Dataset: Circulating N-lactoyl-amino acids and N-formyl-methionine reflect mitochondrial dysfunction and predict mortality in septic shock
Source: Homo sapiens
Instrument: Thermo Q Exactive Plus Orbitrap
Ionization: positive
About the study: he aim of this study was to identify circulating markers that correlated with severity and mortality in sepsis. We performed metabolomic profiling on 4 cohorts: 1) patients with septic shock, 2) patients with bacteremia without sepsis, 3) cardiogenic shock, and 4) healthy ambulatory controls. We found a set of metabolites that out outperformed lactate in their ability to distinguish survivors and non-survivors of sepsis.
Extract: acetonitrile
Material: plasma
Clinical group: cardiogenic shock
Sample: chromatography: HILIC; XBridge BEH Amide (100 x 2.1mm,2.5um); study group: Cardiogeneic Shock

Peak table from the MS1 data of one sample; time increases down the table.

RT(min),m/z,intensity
5.09,221.063,2.5e5
5.09,396.126,2.1e5
5.09,219.047,1.8e5
5.09,643.380,1.8e5
5.09,293.029,1.8e5
5.09,303.191,1.5e5
5.09,225.067,1.2e5
5.09,430.161,1.2e5
5.09,177.087,8.9e4
5.09,115.062,8.1e4
5.09,288.087,7.8e4
5.09,168.102,6.4e4
5.11,271.047,1.0e6
5.11,161.128,8.9e5
5.11,174.087,6.1e5
5.11,111.055,5.9e5
5.11,118.122,5.6e5
5.11,190.059,5.5e5
5.11,174.124,5.2e5
5.11,333.176,4.6e5
5.11,249.065,3.2e5
5.11,151.039,2.9e5
5.11,220.069,2.0e5
5.11,136.037,1.4e5
5.11,215.999,1.3e5
5.11,488.178,1.1e5
5.11,288.180,1.1e5
5.11,225.121,1.0e5
5.11,98.035,1.0e5
5.11,413.095,9.9e4
5.11,237.981,9.2e4
5.11,221.024,8.7e4
5.11,583.253,7.0e4
5.13,155.043,8.3e5
5.13,219.026,7.5e5
5.13,158.067,6.6e5
5.13,211.077,5.1e5
5.13,114.055,4.4e5
5.13,243.095,4.2e5
5.13,179.043,4.1e5
5.13,159.076,4.1e5
5.13,256.069,3.0e5
5.13,261.088,2.6e5
5.13,209.081,2.4e5
5.13,227.083,2.1e5
5.13,203.139,2.1e5
5.13,390.105,1.4e5
5.13,115.087,1.3e5
5.13,113.071,1.3e5
5.13,509.163,1.3e5
5.13,529.142,1.3e5
5.13,126.055,1.2e5
5.13,217.118,9.7e4
5.13,466.196,8.0e4
5.13,178.086,7.4e4
5.13,195.121,6.5e4
5.13,144.009,6.2e4
5.13,127.087,5.8e4
5.13,388.132,4.4e4
5.15,111.055,1.1e6
5.15,197.053,9.1e5
5.15,397.122,7.9e5
5.15,133.061,7.8e5
5.15,115.050,6.8e5
5.15,334.093,5.6e5
5.15,204.087,5.5e5
5.15,205.057,5.5e5
5.15,150.077,5.5e5
5.15,119.016,4.2e5
5.15,340.113,4.1e5
5.15,90.055,3.1e5
5.15,403.141,3.0e5
5.15,331.128,2.6e5
5.15,186.076,1.9e5
5.15,245.150,1.7e5
5.15,333.115,1.4e5
5.15,221.113,1.4e5
5.15,261.156,1.2e5
5.15,87.044,1.2e5
5.15,333.144,1.1e5
5.15,212.064,1.0e5
5.15,184.072,9.4e4
5.15,203.114,8.7e4
5.15,210.073,8.0e4
5.15,126.066,7.5e4
5.15,87.055,6.8e4
5.15,145.061,6.3e4
5.15,168.066,5.7e4
5.15,251.103,5.2e4
5.15,202.957,5.2e4
5.15,122.027,5.0e4
5.15,122.060,5.0e4
5.15,217.107,4.7e4
5.15,227.045,4.2e4
5.17,86.096,8.0e5
5.17,120.081,7.1e5
5.17,105.074,6.4e5
5.17,80.948,6.3e5
5.17,225.046,5.6e5
5.17,205.097,5.2e5
